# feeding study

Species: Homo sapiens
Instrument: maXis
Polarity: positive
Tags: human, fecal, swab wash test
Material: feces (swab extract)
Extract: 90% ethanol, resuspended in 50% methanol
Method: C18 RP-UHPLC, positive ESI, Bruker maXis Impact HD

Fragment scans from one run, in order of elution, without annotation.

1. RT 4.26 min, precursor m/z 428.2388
89.062 ... 18
133.088 ... 18
177.115 ... 8
180.105 ... 5
218.104 ... 3
233.073 ... 4
301.124 ... 9
425.229 ... 11
425.731 ... 11
428.238 ... 100

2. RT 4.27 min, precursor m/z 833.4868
89.060 ... 1
133.088 ... 1
177.116 ... 1
223.098 ... 1
303.173 ... 1
359.168 ... 1
367.211 ... 1
397.188 ... 1
443.177 ... 1
833.487 ... 100

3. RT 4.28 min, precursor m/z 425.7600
73.030 ... 32
80.057 ... 19
87.046 ... 11
89.062 ... 100
102.069 ... 26
111.075 ... 6
124.083 ... 27
133.088 ... 86
177.115 ... 25
301.125 ... 7

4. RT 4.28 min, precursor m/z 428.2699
73.030 ... 32
80.057 ... 18
87.046 ... 13
89.062 ... 100
90.065 ... 7
102.070 ... 28
124.083 ... 17
133.089 ... 75
146.096 ... 5
177.116 ... 22

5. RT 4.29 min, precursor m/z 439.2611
73.030 ... 7
80.057 ... 8
87.046 ... 8
89.062 ... 100
102.070 ... 8
124.083 ... 9
133.089 ... 96
144.080 ... 18
177.115 ... 49
221.142 ... 11

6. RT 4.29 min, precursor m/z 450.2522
89.062 ... 7
133.089 ... 8
144.080 ... 2
177.115 ... 5
233.076 ... 2
277.102 ... 2
447.243 ... 12
447.744 ... 10
448.247 ... 3
450.252 ... 100

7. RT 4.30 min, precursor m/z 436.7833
73.030 ... 7
87.047 ... 9
89.062 ... 100
90.065 ... 7
102.070 ... 11
124.082 ... 9
133.089 ... 89
144.079 ... 9
177.115 ... 32
221.143 ... 9

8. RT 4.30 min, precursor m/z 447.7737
89.061 ... 100
133.088 ... 99
144.079 ... 28
177.115 ... 69
196.090 ... 19
221.142 ... 23
233.076 ... 20
251.084 ... 22
277.102 ... 38
425.226 ... 30

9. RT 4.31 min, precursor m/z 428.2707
73.030 ... 24
80.058 ... 9
87.046 ... 13
89.062 ... 100
102.070 ... 22
120.083 ... 20
124.082 ... 16
133.089 ... 41
177.115 ... 21
180.107 ... 14

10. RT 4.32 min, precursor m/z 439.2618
89.062 ... 100
102.069 ... 6
124.080 ... 8
133.088 ... 95
144.080 ... 19
177.115 ... 45
180.105 ... 12
209.083 ... 6
375.206 ... 9
437.225 ... 7

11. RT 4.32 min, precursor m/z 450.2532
73.030 ... 17
80.057 ... 13
87.046 ... 13
89.062 ... 88
102.070 ... 29
124.083 ... 18
133.088 ... 100
177.116 ... 27
447.246 ... 10
450.253 ... 57

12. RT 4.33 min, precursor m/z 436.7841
80.057 ... 14
89.061 ... 100
102.069 ... 10
103.041 ... 12
133.089 ... 92
177.116 ... 47
201.048 ... 18
209.083 ... 10
224.039 ... 12
312.148 ... 11

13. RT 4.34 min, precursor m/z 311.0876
92.052 ... 17
108.047 ... 38
154.064 ... 10
155.072 ... 7
156.015 ... 35
156.080 ... 100
173.062 ... 8
218.028 ... 9
245.108 ... 12
311.088 ... 16

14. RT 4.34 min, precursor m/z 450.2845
73.030 ... 21
80.056 ... 21
87.046 ... 15
89.062 ... 100
90.065 ... 7
102.070 ... 31
124.083 ... 24
133.089 ... 98
134.091 ... 5
177.116 ... 25

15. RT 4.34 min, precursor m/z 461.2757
73.031 ... 8
80.057 ... 8
87.046 ... 9
89.062 ... 98
124.083 ... 12
133.089 ... 100
134.092 ... 9
144.080 ... 18
177.116 ... 57
221.143 ... 11

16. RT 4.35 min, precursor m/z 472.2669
89.062 ... 8
133.089 ... 7
177.115 ... 5
286.169 ... 2
344.180 ... 6
345.184 ... 10
346.187 ... 2
469.258 ... 13
469.759 ... 8
472.267 ... 100

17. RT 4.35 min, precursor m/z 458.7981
73.031 ... 12
87.046 ... 7
89.062 ... 98
102.070 ... 14
124.083 ... 14
133.089 ... 100
134.092 ... 8
144.080 ... 15
177.116 ... 45
221.144 ... 12

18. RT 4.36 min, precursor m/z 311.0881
92.052 ... 20
108.047 ... 35
154.065 ... 10
155.072 ... 6
156.015 ... 35
156.080 ... 100
173.062 ... 8
218.027 ... 7
245.109 ... 10
311.088 ... 14

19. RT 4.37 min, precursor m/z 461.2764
87.047 ... 9
89.062 ... 85
124.081 ... 10
133.088 ... 100
144.080 ... 16
166.088 ... 7
177.116 ... 39
180.105 ... 10
221.144 ... 6
265.079 ... 8

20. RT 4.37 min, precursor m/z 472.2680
73.030 ... 17
80.057 ... 14
89.062 ... 79
102.070 ... 28
124.083 ... 23
133.089 ... 100
177.116 ... 29
344.180 ... 12
345.184 ... 20
472.267 ... 69

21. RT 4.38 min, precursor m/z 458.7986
87.046 ... 15
89.062 ... 84
102.069 ... 14
103.041 ... 12
133.089 ... 100
166.091 ... 14
177.116 ... 58
180.106 ... 12
237.049 ... 25
265.080 ... 46

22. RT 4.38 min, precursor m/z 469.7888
73.031 ... 6
89.062 ... 24
102.070 ... 6
133.089 ... 20
177.116 ... 6
285.166 ... 16
343.173 ... 17
344.181 ... 100
345.184 ... 20
468.259 ... 8

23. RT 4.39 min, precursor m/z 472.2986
73.030 ... 21
89.062 ... 84
102.070 ... 28
124.083 ... 19
133.089 ... 76
177.116 ... 20
286.169 ... 22
344.180 ... 57
345.184 ... 100
346.187 ... 21

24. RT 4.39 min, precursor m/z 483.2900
89.062 ... 80
133.089 ... 100
138.094 ... 16
144.081 ... 15
168.069 ... 26
177.116 ... 48
182.086 ... 15
221.145 ... 10
345.152 ... 36
349.148 ... 26

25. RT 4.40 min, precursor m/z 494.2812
89.062 ... 5
133.088 ... 6
144.080 ... 2
166.094 ... 2
177.116 ... 4
221.144 ... 1
491.272 ... 8
491.773 ... 6
492.276 ... 2
494.281 ... 100

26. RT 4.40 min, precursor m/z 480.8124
87.047 ... 12
89.062 ... 83
102.070 ... 13
124.083 ... 12
131.073 ... 8
133.089 ... 100
144.081 ... 16
177.117 ... 53
221.143 ... 11
479.257 ... 9

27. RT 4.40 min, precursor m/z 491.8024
89.062 ... 86
102.070 ... 16
103.042 ... 14
124.082 ... 18
133.089 ... 100
144.080 ... 24
166.093 ... 14
177.116 ... 54
221.143 ... 15
469.257 ... 10

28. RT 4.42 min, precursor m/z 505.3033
87.047 ... 7
89.062 ... 71
102.070 ... 9
124.083 ... 12
133.089 ... 100
134.093 ... 8
144.080 ... 21
166.094 ... 11
177.116 ... 57
221.143 ... 16

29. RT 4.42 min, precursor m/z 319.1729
124.078 ... 6
134.063 ... 18
135.070 ... 8
136.079 ... 7
148.079 ... 100
149.083 ... 11
166.090 ... 59
176.074 ... 23
194.086 ... 61
195.087 ... 5

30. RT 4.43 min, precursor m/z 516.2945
89.062 ... 4
133.089 ... 6
144.080 ... 2
166.094 ... 1
177.116 ... 4
221.143 ... 1
513.286 ... 6
513.788 ... 4
514.288 ... 2
516.295 ... 100

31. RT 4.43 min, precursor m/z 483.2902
89.062 ... 64
124.080 ... 20
133.089 ... 72
138.094 ... 51
168.068 ... 50
177.116 ... 31
182.086 ... 29
289.125 ... 20
345.153 ... 100
349.148 ... 68

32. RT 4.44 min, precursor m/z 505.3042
89.062 ... 88
102.070 ... 10
124.083 ... 12
133.089 ... 100
134.092 ... 7
144.080 ... 20
166.092 ... 12
177.116 ... 47
178.121 ... 7
221.144 ... 11

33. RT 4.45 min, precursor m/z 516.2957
89.062 ... 9
102.070 ... 2
124.083 ... 2
133.089 ... 14
144.081 ... 3
177.116 ... 7
513.287 ... 6
513.789 ... 5
514.289 ... 2
516.295 ... 100

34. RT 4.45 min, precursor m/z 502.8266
80.057 ... 12
87.046 ... 10
89.062 ... 93
102.070 ... 13
103.040 ... 9
124.083 ... 14
133.089 ... 100
144.081 ... 16
177.116 ... 55
221.145 ... 12

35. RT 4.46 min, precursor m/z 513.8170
73.031 ... 13
80.057 ... 12
87.046 ... 12
89.062 ... 81
102.070 ... 29
124.083 ... 24
133.089 ... 100
146.097 ... 8
177.116 ... 35
189.128 ... 7

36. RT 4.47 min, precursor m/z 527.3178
87.046 ... 8
89.062 ... 78
102.070 ... 10
124.083 ... 9
133.089 ... 100
134.092 ... 8
144.081 ... 23
166.093 ... 8
177.116 ... 51
221.143 ... 12

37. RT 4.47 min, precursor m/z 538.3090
89.062 ... 5
133.089 ... 7
144.080 ... 3
166.094 ... 2
177.116 ... 5
221.143 ... 1
535.301 ... 5
535.802 ... 5
536.303 ... 1
538.309 ... 100

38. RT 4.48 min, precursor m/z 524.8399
87.047 ... 8
89.062 ... 79
102.070 ... 12
124.083 ... 10
133.089 ... 100
144.081 ... 17
166.094 ... 8
177.116 ... 50
221.144 ... 11
523.285 ... 8

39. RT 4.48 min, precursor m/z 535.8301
89.062 ... 66
102.070 ... 8
124.084 ... 8
133.089 ... 100
134.093 ... 7
144.080 ... 37
166.094 ... 21
177.117 ... 63
188.109 ... 6
221.144 ... 15

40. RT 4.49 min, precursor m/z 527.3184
87.047 ... 9
89.062 ... 94
102.070 ... 11
124.083 ... 10
133.089 ... 100
144.080 ... 17
155.103 ... 7
166.094 ... 12
177.116 ... 47
221.144 ... 12

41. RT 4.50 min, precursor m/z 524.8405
87.046 ... 9
89.062 ... 75
102.070 ... 16
103.041 ... 11
124.083 ... 18
133.089 ... 100
144.079 ... 16
177.116 ... 48
221.145 ... 12
523.285 ... 9

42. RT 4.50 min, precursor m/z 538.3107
73.031 ... 10
80.057 ... 14
87.046 ... 10
89.062 ... 69
102.070 ... 25
124.084 ... 28
133.089 ... 100
155.103 ... 13
177.117 ... 37
538.309 ... 87

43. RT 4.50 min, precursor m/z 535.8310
73.030 ... 15
80.056 ... 14
87.047 ... 13
89.062 ... 86
102.070 ... 30
124.084 ... 24
133.089 ... 100
146.098 ... 8
155.103 ... 9
177.116 ... 30

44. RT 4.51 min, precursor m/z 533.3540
73.031 ... 11
80.057 ... 16
87.047 ... 14
89.062 ... 88
102.070 ... 26
103.042 ... 9
124.084 ... 23
133.089 ... 100
144.080 ... 10
177.116 ... 37

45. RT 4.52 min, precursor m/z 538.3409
73.031 ... 20
80.057 ... 18
87.047 ... 15
89.062 ... 96
102.070 ... 36
124.084 ... 27
133.089 ... 100
134.093 ... 9
146.097 ... 9
177.117 ... 30

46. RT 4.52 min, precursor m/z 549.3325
87.047 ... 8
89.062 ... 74
102.070 ... 11
124.084 ... 13
133.089 ... 100
134.092 ... 7
144.080 ... 19
166.094 ... 12
177.117 ... 49
221.144 ... 11

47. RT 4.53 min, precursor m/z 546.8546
87.046 ... 7
89.062 ... 61
102.070 ... 12
124.083 ... 14
133.089 ... 100
144.080 ... 18
155.103 ... 6
166.095 ... 9
177.117 ... 47
221.144 ... 13

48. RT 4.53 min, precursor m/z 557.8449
87.047 ... 7
89.062 ... 59
102.070 ... 15
124.084 ... 15
133.089 ... 100
144.081 ... 22
155.102 ... 8
166.094 ... 17
177.117 ... 43
221.144 ... 11

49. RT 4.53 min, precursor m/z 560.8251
87.047 ... 5
89.062 ... 34
102.070 ... 13
124.084 ... 13
133.089 ... 58
144.081 ... 5
146.098 ... 5
155.103 ... 7
177.117 ... 23
560.825 ... 100

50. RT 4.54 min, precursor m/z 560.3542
73.031 ... 13
80.057 ... 14
87.046 ... 11
89.062 ... 74
102.070 ... 29
124.084 ... 23
133.089 ... 100
146.098 ... 8
155.103 ... 11
177.117 ... 31

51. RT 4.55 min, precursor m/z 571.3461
87.046 ... 8
89.062 ... 65
102.070 ... 10
124.084 ... 9
133.089 ... 100
134.093 ... 7
144.081 ... 25
166.094 ... 13
177.117 ... 52
221.144 ... 13

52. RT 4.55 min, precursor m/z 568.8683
87.047 ... 9
89.062 ... 69
102.070 ... 13
124.084 ... 13
133.089 ... 100
144.081 ... 19
166.094 ... 10
177.117 ... 55
221.144 ... 13
567.313 ... 11

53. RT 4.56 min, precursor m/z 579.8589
87.046 ... 6
89.062 ... 56
124.084 ... 6
133.089 ... 100
134.093 ... 7
144.081 ... 39
166.094 ... 23
177.117 ... 53
188.108 ... 13
221.143 ... 17

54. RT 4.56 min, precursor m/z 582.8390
89.062 ... 9
133.089 ... 12
144.081 ... 6
166.095 ... 3
177.116 ... 8
221.144 ... 2
579.329 ... 2
579.830 ... 5
580.332 ... 2
582.839 ... 100

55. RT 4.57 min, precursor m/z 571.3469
87.046 ... 7
89.062 ... 83
102.070 ... 10
124.084 ... 9
133.089 ... 100
134.093 ... 7
144.080 ... 22
166.095 ... 10
177.117 ... 47
221.144 ... 13

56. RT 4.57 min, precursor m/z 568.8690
87.047 ... 10
89.062 ... 83
102.071 ... 15
124.084 ... 17
133.089 ... 100
144.081 ... 21
166.094 ... 11
177.117 ... 60
221.144 ... 13
567.314 ... 11

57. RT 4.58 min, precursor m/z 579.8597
73.031 ... 8
80.057 ... 10
87.047 ... 9
89.062 ... 67
102.071 ... 25
124.084 ... 25
133.089 ... 100
146.097 ... 9
155.103 ... 11
177.117 ... 34

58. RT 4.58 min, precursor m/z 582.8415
73.031 ... 9
80.057 ... 11
87.047 ... 11
89.062 ... 65
102.071 ... 27
124.084 ... 24
133.089 ... 100
155.103 ... 12
177.117 ... 35
582.840 ... 39

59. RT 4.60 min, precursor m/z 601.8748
89.063 ... 61
102.071 ... 12
124.084 ... 16
133.090 ... 100
144.081 ... 25
155.104 ... 8
166.095 ... 22
177.118 ... 58
188.109 ... 11
221.145 ... 13

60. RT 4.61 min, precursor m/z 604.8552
89.063 ... 33
102.071 ... 10
124.084 ... 11
133.090 ... 56
144.081 ... 8
155.103 ... 7
166.095 ... 6
177.117 ... 26
601.845 ... 5
604.855 ... 100

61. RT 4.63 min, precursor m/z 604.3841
73.031 ... 10
80.057 ... 12
87.047 ... 11
89.063 ... 62
102.071 ... 27
124.085 ... 24
133.090 ... 100
146.098 ... 11
155.104 ... 13
177.118 ... 34

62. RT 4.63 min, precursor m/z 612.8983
89.063 ... 64
102.071 ... 14
124.084 ... 11
133.090 ... 100
144.081 ... 20
166.095 ... 11
177.118 ... 49
221.145 ... 14
365.158 ... 25
611.343 ... 11

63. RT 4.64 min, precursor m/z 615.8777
89.062 ... 63
102.071 ... 11
124.084 ... 11
133.090 ... 100
144.081 ... 19
177.117 ... 50
221.145 ... 13
365.158 ... 41
366.161 ... 12
613.318 ... 23

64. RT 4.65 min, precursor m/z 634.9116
89.062 ... 53
102.071 ... 12
124.085 ... 12
133.090 ... 100
144.081 ... 17
155.103 ... 9
166.095 ... 12
177.117 ... 53
221.145 ... 14
633.360 ... 15

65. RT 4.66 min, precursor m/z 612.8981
89.063 ... 52
124.084 ... 15
133.090 ... 78
144.082 ... 12
177.118 ... 48
321.168 ... 12
325.161 ... 12
365.159 ... 100
366.163 ... 27
490.248 ... 26

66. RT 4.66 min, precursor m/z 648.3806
89.062 ... 8
133.090 ... 11
144.081 ... 6
166.095 ... 5
177.117 ... 7
188.109 ... 2
221.145 ... 3
645.372 ... 5
645.872 ... 3
648.381 ... 100

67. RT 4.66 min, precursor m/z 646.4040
89.062 ... 55
124.084 ... 7
133.090 ... 100
144.081 ... 35
155.104 ... 7
166.095 ... 24
177.117 ... 57
188.110 ... 15
210.122 ... 7
221.145 ... 16

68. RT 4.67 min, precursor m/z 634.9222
87.048 ... 8
89.064 ... 64
102.072 ... 11
124.087 ... 12
133.092 ... 100
144.083 ... 14
155.106 ... 10
177.120 ... 42
221.148 ... 12
633.369 ... 8

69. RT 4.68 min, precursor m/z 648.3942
89.064 ... 31
102.072 ... 10
124.086 ... 10
133.092 ... 58
144.083 ... 6
146.101 ... 6
155.107 ... 8
166.098 ... 5
177.120 ... 25
648.392 ... 100

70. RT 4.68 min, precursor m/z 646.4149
73.032 ... 7
80.058 ... 8
87.048 ... 10
89.064 ... 52
102.073 ... 22
124.087 ... 23
133.092 ... 100
146.101 ... 10
155.107 ... 13
177.120 ... 38

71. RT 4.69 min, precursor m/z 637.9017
87.047 ... 10
89.064 ... 64
102.072 ... 10
124.087 ... 11
133.092 ... 100
144.084 ... 21
155.107 ... 8
166.098 ... 9
177.121 ... 55
221.149 ... 10

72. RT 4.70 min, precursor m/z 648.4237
80.059 ... 11
87.048 ... 13
89.064 ... 66
102.073 ... 24
124.087 ... 22
133.092 ... 100
134.095 ... 8
146.101 ... 9
155.106 ... 11
177.121 ... 37

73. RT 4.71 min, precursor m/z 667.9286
89.064 ... 54
102.073 ... 11
124.087 ... 13
133.092 ... 100
144.084 ... 22
155.107 ... 10
166.098 ... 18
177.121 ... 53
188.112 ... 8
221.149 ... 13

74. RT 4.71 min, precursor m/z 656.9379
87.048 ... 10
89.064 ... 61
102.072 ... 13
124.086 ... 11
133.092 ... 100
144.084 ... 20
155.106 ... 14
177.121 ... 42
221.150 ... 11
655.381 ... 13

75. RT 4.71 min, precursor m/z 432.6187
73.032 ... 49
80.058 ... 19
87.049 ... 13
89.064 ... 100
102.073 ... 34
124.085 ... 21
133.093 ... 59
177.122 ... 22
180.109 ... 11
247.064 ... 63

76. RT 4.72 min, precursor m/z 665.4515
87.048 ... 11
89.064 ... 76
102.073 ... 19
124.086 ... 19
133.093 ... 100
144.083 ... 17
155.105 ... 14
166.099 ... 14
177.121 ... 56
221.150 ... 14

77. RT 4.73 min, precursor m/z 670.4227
80.057 ... 10
87.047 ... 11
89.062 ... 62
102.070 ... 24
124.084 ... 21
133.089 ... 100
146.099 ... 8
155.103 ... 11
177.117 ... 34
221.144 ... 7

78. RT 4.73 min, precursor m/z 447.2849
73.031 ... 39
80.057 ... 22
87.047 ... 17
89.062 ... 100
102.071 ... 25
124.083 ... 28
133.089 ... 88
146.097 ... 6
177.117 ... 25
430.342 ... 14

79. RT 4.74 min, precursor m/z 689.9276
89.062 ... 55
102.071 ... 13
124.084 ... 15
133.089 ... 100
144.081 ... 22
155.104 ... 10
166.095 ... 18
177.117 ... 54
188.108 ... 9
221.145 ... 15

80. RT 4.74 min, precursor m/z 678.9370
89.062 ... 60
102.071 ... 10
124.084 ... 12
133.089 ... 100
144.081 ... 19
155.103 ... 7
166.094 ... 11
177.117 ... 53
221.144 ... 11
677.385 ... 11

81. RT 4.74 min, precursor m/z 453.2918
73.030 ... 26
80.056 ... 18
89.062 ... 100
102.070 ... 24
124.083 ... 21
133.090 ... 93
177.116 ... 38
393.216 ... 14
437.245 ... 15
450.309 ... 14

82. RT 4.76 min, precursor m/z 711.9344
87.046 ... 8
89.062 ... 48
124.083 ... 10
133.088 ... 100
144.079 ... 29
155.102 ... 9
166.093 ... 19
177.115 ... 53
188.107 ... 13
221.142 ... 16

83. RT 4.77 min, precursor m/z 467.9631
73.030 ... 4
89.062 ... 27
102.069 ... 7
124.083 ... 7
133.088 ... 23
177.115 ... 10
299.145 ... 8
345.151 ... 100
346.154 ... 14
466.242 ... 7

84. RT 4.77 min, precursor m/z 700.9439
87.046 ... 12
89.062 ... 57
102.068 ... 13
124.083 ... 17
133.088 ... 100
144.079 ... 21
166.093 ... 13
177.115 ... 52
221.142 ... 13
699.391 ... 18

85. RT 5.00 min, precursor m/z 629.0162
89.058 ... 55
102.065 ... 17
124.077 ... 21
133.083 ... 100
144.073 ... 24
146.090 ... 13
155.095 ... 10
166.086 ... 17
177.108 ... 53
221.133 ... 13

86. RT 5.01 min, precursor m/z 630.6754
87.040 ... 12
89.056 ... 75
102.063 ... 22
124.075 ... 26
133.080 ... 100
144.071 ... 22
146.087 ... 12
166.082 ... 14
177.104 ... 53
221.128 ... 15

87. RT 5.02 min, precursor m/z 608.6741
89.056 ... 23
102.063 ... 12
124.074 ... 16
133.080 ... 35
177.104 ... 13
180.094 ... 100
181.097 ... 10
182.073 ... 9
303.157 ... 54
484.223 ... 16

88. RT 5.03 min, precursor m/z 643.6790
87.041 ... 10
89.056 ... 58
102.063 ... 22
124.075 ... 23
133.080 ... 100
144.070 ... 23
146.087 ... 13
166.083 ... 16
177.104 ... 53
221.128 ... 15

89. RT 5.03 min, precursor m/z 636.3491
73.025 ... 12
80.051 ... 12
87.040 ... 14
89.056 ... 64
102.063 ... 32
124.075 ... 32
133.080 ... 100
146.087 ... 13
155.092 ... 13
177.104 ... 41

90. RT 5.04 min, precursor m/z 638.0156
73.024 ... 13
80.050 ... 16
87.039 ... 13
89.055 ... 71
102.062 ... 36
124.074 ... 32
133.078 ... 100
146.085 ... 13
155.090 ... 12
177.102 ... 37

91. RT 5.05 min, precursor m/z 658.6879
89.055 ... 57
102.061 ... 18
124.073 ... 25
133.078 ... 100
144.069 ... 22
146.085 ... 12
155.090 ... 10
166.080 ... 16
177.102 ... 53
221.126 ... 14

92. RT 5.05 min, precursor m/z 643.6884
87.039 ... 10
89.054 ... 61
102.061 ... 23
124.073 ... 24
133.078 ... 100
144.068 ... 21
146.086 ... 14
166.080 ... 16
177.102 ... 47
221.126 ... 13

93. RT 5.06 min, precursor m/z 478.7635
73.025 ... 37
80.050 ... 21
87.039 ... 24
89.055 ... 100
90.058 ... 8
102.062 ... 43
124.074 ... 29
133.078 ... 99
134.083 ... 9
177.102 ... 45

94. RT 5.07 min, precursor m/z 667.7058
73.025 ... 11
80.051 ... 13
87.040 ... 13
89.056 ... 64
102.063 ... 30
124.075 ... 31
133.080 ... 100
146.087 ... 14
155.092 ... 12
177.104 ... 44

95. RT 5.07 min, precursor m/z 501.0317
73.025 ... 37
80.051 ... 21
87.040 ... 18
89.056 ... 98
102.063 ... 42
124.075 ... 31
133.080 ... 100
162.105 ... 10
177.104 ... 33
261.098 ... 11

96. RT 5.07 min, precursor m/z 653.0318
73.025 ... 12
80.051 ... 13
87.040 ... 14
89.056 ... 64
102.063 ... 33
124.075 ... 33
133.079 ... 100
146.087 ... 15
155.092 ... 10
177.104 ... 39

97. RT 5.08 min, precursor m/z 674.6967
80.051 ... 12
89.056 ... 58
102.063 ... 21
124.075 ... 24
133.080 ... 100
144.070 ... 22
146.087 ... 14
166.082 ... 18
177.104 ... 54
221.128 ... 15

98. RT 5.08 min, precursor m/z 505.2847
73.025 ... 28
80.051 ... 18
87.040 ... 17
89.056 ... 93
102.063 ... 38
124.075 ... 33
133.080 ... 100
144.070 ... 10
146.087 ... 14
177.104 ... 42

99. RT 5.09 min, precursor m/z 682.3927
73.026 ... 12
80.052 ... 13
87.042 ... 13
89.057 ... 70
102.065 ... 32
124.077 ... 30
133.082 ... 100
146.090 ... 13
155.094 ... 14
177.107 ... 40

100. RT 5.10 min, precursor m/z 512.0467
73.027 ... 31
80.052 ... 19
87.042 ... 19
89.057 ... 91
102.065 ... 34
124.077 ... 27
131.066 ... 7
133.082 ... 100
146.089 ... 10
177.107 ... 33
